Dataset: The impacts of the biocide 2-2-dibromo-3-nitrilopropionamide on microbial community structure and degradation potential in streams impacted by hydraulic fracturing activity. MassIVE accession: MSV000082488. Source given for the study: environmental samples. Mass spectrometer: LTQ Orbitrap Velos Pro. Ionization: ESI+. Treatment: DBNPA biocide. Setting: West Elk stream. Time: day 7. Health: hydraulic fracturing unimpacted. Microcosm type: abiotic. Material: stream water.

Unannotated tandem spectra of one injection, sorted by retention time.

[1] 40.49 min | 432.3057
320.9193 999
322.9163 711
333.2006 342
351.1989 228
210.9505 215
336.2280 162
332.1978 159
209.1646 156
208.9533 152
318.9211 143

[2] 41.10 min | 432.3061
320.9193 999
322.9161 772
210.9500 247
351.1986 170
321.9222 147
208.9530 142
333.2018 84
369.2082 68
318.9223 62
355.2172 60

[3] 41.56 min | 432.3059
320.9193 999
322.9160 677
351.1986 170
208.9526 150
210.9500 116
318.9223 107
321.9227 95
333.2002 83
369.2098 82
209.1656 61

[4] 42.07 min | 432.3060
320.9192 999
322.9162 779
210.9502 204
321.9220 157
318.9226 137
208.9533 128
351.1972 104
369.2086 97
319.9264 59
386.2368 57

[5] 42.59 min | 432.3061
320.9191 999
322.9162 786
210.9501 176
208.9531 130
318.9221 112
321.9209 106
351.1976 99
319.9252 98
369.2095 96
386.2359 44

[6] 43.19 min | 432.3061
320.9192 999
322.9160 733
210.9502 203
413.9532 142
208.9532 120
318.9226 107
351.1984 104
321.9218 99
371.9528 91
369.2096 75

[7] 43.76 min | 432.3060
320.9191 999
322.9160 689
351.1984 292
369.2095 220
210.9502 198
321.9223 131
208.9530 130
413.9536 116
318.9203 92
371.9517 87

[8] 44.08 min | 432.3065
320.9192 999
322.9162 797
415.2080 644
241.1548 194
210.9503 157
318.9227 150
238.1077 98
336.2275 98
259.1652 96
224.1283 96

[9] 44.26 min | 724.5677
678.4979 999
706.4537 733
706.4963 519
688.4448 135
429.7131 60
705.4648 53
677.4927 48
584.6339 44
350.6601 44
709.7058 43

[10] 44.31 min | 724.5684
707.4723 999
689.4622 266
681.4940 188
608.4041 76
337.2129 71
671.4503 62
663.4866 51
580.4108 50
354.2405 50
498.3673 48

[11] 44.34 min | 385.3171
367.2227 999
353.2074 794
240.1593 285
226.1437 262
362.7886 262
335.1966 215
340.2591 149
376.1673 117
208.1325 94
290.2104 61

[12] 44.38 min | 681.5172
681.5195 999
436.3377 221
662.5067 198
435.3344 116
663.5098 77
336.2293 50
337.2326 48
209.1655 42
453.3650 39
437.3409 36

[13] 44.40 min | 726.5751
708.4743 999
690.4639 235
682.4944 162
609.4048 86
664.4838 77
581.4130 46
672.4550 44
584.4582 43
670.4580 38
681.4633 38

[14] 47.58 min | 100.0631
72.0681 999
72.0807 164
58.0651 135
93.8916 28

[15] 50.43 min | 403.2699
371.2443 999
370.2418 188
339.2182 154
369.2384 69
385.2600 52
338.2155 43
337.2121 31

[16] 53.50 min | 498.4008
453.2692 999
410.1847 275
453.3439 196
481.3359 183
391.7443 155
409.1822 149
453.3069 138
481.1019 101
261.1331 69
391.8866 68

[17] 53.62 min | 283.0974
283.0977 999
191.0241 494
201.0197 423
173.0124 31
150.0773 15

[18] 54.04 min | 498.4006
410.1842 999
453.2685 582
409.1814 505
453.3054 210
481.3384 135
391.7422 112
425.2358 95
453.3422 88
261.1328 78
475.8345 76

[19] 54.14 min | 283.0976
283.0977 999
191.0240 478
201.0196 396
173.0123 27
136.0056 13
254.1032 11

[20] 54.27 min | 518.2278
233.0941 999
439.1159 444
177.0679 412
269.0709 232
311.0815 195
219.0789 173
241.0401 145
185.0131 132
251.1042 124
440.0984 119

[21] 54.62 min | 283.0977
283.0978 999
191.0241 481
201.0197 400
173.0124 33
254.1035 22

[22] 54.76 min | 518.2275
233.0950 999
177.0686 223
440.1028 205
311.0825 183
439.1184 165
149.0370 141
219.0793 141
241.0403 134
269.0721 122
315.0760 107

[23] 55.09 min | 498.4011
453.3055 999
453.1701 710
453.2702 407
391.7431 333
425.2744 125
453.3439 106
481.3398 93
452.1678 92
425.2380 74
233.1364 57

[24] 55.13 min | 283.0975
283.0977 999
191.0240 448
201.0196 390
173.0123 28
254.1038 22

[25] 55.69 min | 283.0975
283.0978 999
191.0241 458
201.0197 399
254.1036 57
173.0124 28
226.0723 10

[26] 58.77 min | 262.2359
191.0123 999
216.0803 716
244.0865 294
218.0517 110
188.0490 76
217.0483 46
243.0748 26
234.0821 23
150.1280 22
218.0715 21

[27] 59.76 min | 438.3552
422.1134 999
412.0977 714
394.1403 538
412.0760 480
394.3236 323
413.0837 303
411.0972 266
411.0598 227
422.1690 198
354.2392 160

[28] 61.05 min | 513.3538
469.3640 999
469.3020 532
468.3613 253
257.7648 45
412.2022 45
329.2084 42
256.9956 42
207.0640 39
422.1879 38
234.7601 38

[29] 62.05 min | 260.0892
189.0168 999
214.0849 768
242.0910 316
186.0536 87

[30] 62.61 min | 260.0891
189.0168 999
214.0849 771
242.0911 329
186.0537 90
